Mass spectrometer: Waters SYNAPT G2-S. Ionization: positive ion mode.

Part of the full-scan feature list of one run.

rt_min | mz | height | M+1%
16.65 | 392.8153 | 2.0e3 | 26
16.65 | 285.8803 | 2.0e3 | -
16.65 | 347.8165 | 1.8e3 | -
16.65 | 367.8336 | 1.5e3 | -
16.65 | 408.7903 | 1.2e3 | -
16.65 | 317.8172 | 1.1e3 | -
16.65 | 394.7907 | 7.0e2 | -
16.65 | 411.7610 | 6.9e2 | -
16.65 | 305.8636 | 6.9e2 | -
16.65 | 375.8511 | 6.7e2 | -
16.65 | 484.7263 | 5.2e2 | -
16.65 | 462.7689 | 5.1e2 | -
16.65 | 447.8125 | 4.9e2 | -
16.71 | 369.8322 | 1.6e3 | -
16.71 | 367.8278 | 1.4e3 | -
16.71 | 337.8618 | 9.8e2 | -
16.71 | 353.8337 | 8.5e2 | -
16.71 | 386.7992 | 8.1e2 | -
16.71 | 453.7821 | 8.1e2 | -
16.71 | 262.8567 | 7.0e2 | -
16.71 | 310.8651 | 6.4e2 | -
16.71 | 327.8338 | 5.8e2 | -
16.71 | 359.8050 | 5.2e2 | -
16.71 | 268.8783 | 5.1e2 | -
16.71 | 449.7522 | 5.1e2 | -
16.71 | 518.3125 | 4.6e2 | -
16.71 | 400.7982 | 4.6e2 | -
16.71 | 338.8666 | 4.3e2 | -
16.71 | 325.8682 | 3.9e2 | -
16.71 | 390.8222 | 3.8e2 | -
16.71 | 362.8204 | 3.1e2 | -
16.79 | 317.8519 | 2.5e3 | -
16.79 | 402.8079 | 1.5e3 | -
16.79 | 335.8618 | 1.4e3 | -
16.79 | 334.8216 | 1.4e3 | -
16.79 | 408.7852 | 9.9e2 | -
16.79 | 396.7905 | 9.5e2 | -
16.79 | 397.7938 | 8.1e2 | -
16.79 | 387.8021 | 7.7e2 | -
16.79 | 492.7749 | 7.7e2 | -
16.79 | 363.8254 | 6.8e2 | -
16.79 | 405.8476 | 6.7e2 | -
16.79 | 437.8155 | 6.0e2 | -
16.79 | 469.7906 | 6.0e2 | -
16.79 | 470.7888 | 5.8e2 | -
16.79 | 435.7497 | 5.1e2 | -
16.79 | 479.7419 | 4.9e2 | -
16.79 | 468.7540 | 4.4e2 | -
16.79 | 496.7138 | 3.5e2 | -
16.79 | 411.7911 | 3.3e2 | -
16.85 | 348.8860 | 1.4e3 | -
16.85 | 424.7922 | 1.1e3 | -
16.85 | 412.7954 | 1.0e3 | -
16.85 | 401.8007 | 9.4e2 | -
16.85 | 357.8421 | 9.1e2 | -
16.85 | 364.8196 | 7.7e2 | -
16.85 | 403.8024 | 7.7e2 | -
16.85 | 262.9236 | 6.4e2 | -
16.85 | 434.7763 | 6.3e2 | -
16.85 | 447.7711 | 5.3e2 | -
16.85 | 464.7467 | 5.2e2 | -
16.85 | 352.8295 | 5.1e2 | -
16.85 | 400.8120 | 4.7e2 | -
16.85 | 411.7507 | 4.6e2 | -
16.85 | 554.7455 | 4.5e2 | -
16.85 | 365.8223 | 4.2e2 | -
16.85 | 486.7548 | 3.8e2 | -
16.85 | 333.8204 | 3.8e2 | -
16.85 | 472.7849 | 3.5e2 | -
16.93 | 399.7981 | 1.2e3 | -
16.93 | 371.8296 | 5.4e2 | -
16.93 | 367.7993 | 4.9e2 | -
16.93 | 314.8791 | 4.9e2 | -
16.93 | 473.7613 | 4.8e2 | -
16.93 | 467.8123 | 3.7e2 | -
16.93 | 541.7118 | 3.0e2 | -
16.93 | 473.8327 | 3.0e2 | -
16.93 | 417.8068 | 2.7e2 | -
16.98 | 309.8654 | 1.3e3 | -
16.98 | 552.7393 | 7.2e2 | -
16.98 | 381.8197 | 5.9e2 | -
16.98 | 438.8242 | 5.5e2 | -
16.98 | 464.7824 | 5.1e2 | -
16.98 | 311.8363 | 4.8e2 | -
16.98 | 408.8524 | 4.2e2 | -
16.98 | 457.7581 | 3.7e2 | -
16.98 | 440.8189 | 3.0e2 | -
17.04 | 370.8346 | 6.8e2 | -
17.04 | 434.7474 | 6.3e2 | -
17.04 | 391.8113 | 6.2e2 | -
17.04 | 341.8402 | 6.0e2 | -
17.04 | 552.7506 | 5.8e2 | -
17.04 | 421.8161 | 4.1e2 | -
17.04 | 387.8341 | 3.9e2 | -
17.04 | 416.7808 | 3.1e2 | -
17.12 | 341.8319 | 8.6e2 | 36
17.12 | 426.7922 | 5.7e2 | -
17.12 | 507.7469 | 5.7e2 | -
17.12 | 404.8067 | 5.6e2 | -
17.12 | 394.7867 | 4.6e2 | -
